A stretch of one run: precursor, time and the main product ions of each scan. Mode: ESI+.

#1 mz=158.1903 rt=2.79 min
+ ≤ 8 %:
88.9689 113.9638 131.9741 107.9506 108.9584 123.9454 114.0915 78.9975 106.9805 105.9351 147.9626
++ 8–33 %:
146.9611 128.9507 153.9557 97.0079 135.9452 106.9922 125.9609 90.9481
+++ > 33 %:
158.1901 125.0025

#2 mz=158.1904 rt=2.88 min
+ ≤ 8 %:
88.9688 113.9638 107.9506 131.9743 108.9584 123.9455 114.0915 78.9976 105.9350 106.9800 147.9631
++ 8–33 %:
128.9507 153.9558 97.0080 135.9453 106.9922 125.9610 90.9481
+++ > 33 %:
158.1902 125.0026 146.9612

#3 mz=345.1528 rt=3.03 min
+ ≤ 8 %:
232.9298
++ 8–33 %:
155.0724 173.0815
+++ > 33 %:
345.1520

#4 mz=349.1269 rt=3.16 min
+ ≤ 8 %:
199.0506 174.0721 90.9779
++ 8–33 %:
173.0683
+++ > 33 %:
349.1265

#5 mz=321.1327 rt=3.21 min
+ ≤ 8 %:
110.0727 249.9239 261.1362 129.0551 305.1627
++ 8–33 %:
111.0449
+++ > 33 %:
321.1316 217.1104 155.0723 173.0832

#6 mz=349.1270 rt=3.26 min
+ ≤ 8 %:
90.9781 155.0714 199.0492 312.2405 189.2229 286.7467 148.1100
++ 8–33 %:
173.0685
+++ > 33 %:
349.1264

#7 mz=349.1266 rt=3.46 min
+ ≤ 8 %:
90.9776 230.1971
++ 8–33 %:
173.0708
+++ > 33 %:
349.1265

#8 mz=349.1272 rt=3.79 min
+ ≤ 8 %:
173.0704 300.9196 155.0729
++ 8–33 %:
90.9780
+++ > 33 %:
349.1262

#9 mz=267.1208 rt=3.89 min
+ ≤ 8 %:
103.0764 142.0094 202.1778 89.0614 220.9071
++ 8–33 %:
136.0625 87.0451
+++ > 33 %:
267.1246

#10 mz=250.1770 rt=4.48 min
+ ≤ 8 %:
193.0624 84.9609 173.0819 87.0451 104.1080 132.1034 226.9573
+++ > 33 %:
250.1774

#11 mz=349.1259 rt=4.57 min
+ ≤ 8 %:
155.0715 173.0690 309.7338
++ 8–33 %:
90.9771
+++ > 33 %:
349.1264

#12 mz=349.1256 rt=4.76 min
+ ≤ 8 %:
282.9090 311.9083
++ 8–33 %:
90.9772 173.0698
+++ > 33 %:
349.1266

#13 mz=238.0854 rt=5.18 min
+ ≤ 8 %:
89.0601 199.0534 201.0547 197.0599
++ 8–33 %:
121.0172 103.0069 206.0646 195.0583 213.0693
+++ > 33 %:
204.0637 215.0701 190.0480

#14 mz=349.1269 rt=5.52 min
+ ≤ 8 %:
173.0699 173.0833 155.0712 268.0733 250.9420 232.9311 217.1094 174.0757 94.0265
++ 8–33 %:
90.9771
+++ > 33 %:
349.1264

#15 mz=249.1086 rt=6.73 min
+++ > 33 %:
81.0711 193.0628 124.0880 245.1089 95.0865 218.8444 121.1024 208.9453 115.0766

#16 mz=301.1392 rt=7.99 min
+++ > 33 %:
97.1026 187.2281 95.0869 81.0708 89.0606 83.0866 173.0851 123.1182 162.9080 75.0442

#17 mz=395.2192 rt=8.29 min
++ 8–33 %:
158.9949 203.0209 351.1836 191.0238 187.0262 350.1912 176.9882 116.9859 313.1673 145.0157 191.0038 332.1798 209.0831
+++ > 33 %:
189.0055 349.1878 331.1774 174.9901 177.0080 173.0107 367.1982 116.9721 333.1729

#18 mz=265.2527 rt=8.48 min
+ ≤ 8 %:
103.0766 221.1180
++ 8–33 %:
247.2455 121.1026 111.1184 135.1183 107.0866 238.9188 210.9237 98.9853 93.0710 248.2479 123.1173 137.1337 149.1334
+++ > 33 %:
95.0859 109.1016 83.0868 81.0704 97.1015 85.1017 220.9057

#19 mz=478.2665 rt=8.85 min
+ ≤ 8 %:
478.2690 411.1721 111.0449 189.7929 443.7689 148.9256
++ 8–33 %:
433.2147
+++ > 33 %:
98.9846 155.0702

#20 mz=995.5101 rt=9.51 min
+ ≤ 8 %:
147.0472 225.0427 133.0876 104.0800 91.0587 447.3529 299.0668 87.0452 167.0565 285.0126 117.0924 191.0753
++ 8–33 %:
147.1033 89.0601 95.0173
+++ > 33 %:
103.0756

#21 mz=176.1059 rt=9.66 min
+ ≤ 8 %:
137.0820 83.0609 110.0715 149.0822 109.0765 97.0764 148.0866
++ 8–33 %:
95.0608 136.0862 94.0530 135.0668 161.0819 153.0894 93.0451 108.0685 136.0742 120.0557 122.0713
+++ > 33 %:
135.0790 176.1056 134.0712 82.0530

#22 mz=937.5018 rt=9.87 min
+ ≤ 8 %:
147.0489 91.0587 133.0875 225.0464 104.0802 299.0664 95.0172 87.0452 191.0746 117.0925 447.3510 145.0691
++ 8–33 %:
147.1015 89.0603
+++ > 33 %:
103.0756

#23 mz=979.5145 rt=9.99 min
+ ≤ 8 %:
95.0163 133.0875 91.0577 299.0609 147.0490 104.0791 225.0466 87.0454 167.0578 145.0694 447.3524
++ 8–33 %:
147.1015 89.0601
+++ > 33 %:
103.0757

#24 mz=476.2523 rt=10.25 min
+ ≤ 8 %:
130.1600 217.1085 173.0827 85.0772 111.0460 112.0878 137.9437
++ 8–33 %:
155.0701 201.2407 433.2078
+++ > 33 %:
200.2371

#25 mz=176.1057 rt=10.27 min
+ ≤ 8 %:
136.0741 108.0685 122.0713 120.0557 137.0820 110.0715 149.0820 83.0609 97.0764 109.0766 148.0866 109.0399
++ 8–33 %:
95.0608 136.0861 94.0530 161.0819 153.0894 93.0451
+++ > 33 %:
135.0790 176.1057 134.0712 82.0530

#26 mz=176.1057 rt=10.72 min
+ ≤ 8 %:
108.0685 161.0818 136.0740 120.0557 137.0820 122.0713 110.0714 149.0821 97.0764 83.0609 109.0398 109.0765 107.0605
++ 8–33 %:
82.0530 95.0607 136.0856 94.0530 153.0894 93.0451
+++ > 33 %:
135.0790 176.1056 134.0712

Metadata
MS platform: Q Exactive
Preparation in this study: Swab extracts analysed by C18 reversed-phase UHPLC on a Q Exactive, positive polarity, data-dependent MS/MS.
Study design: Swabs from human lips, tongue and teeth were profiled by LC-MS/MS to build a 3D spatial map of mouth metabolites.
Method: C18 RP-UHPLC, Q Exactive, positive mode
Run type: standard
Study: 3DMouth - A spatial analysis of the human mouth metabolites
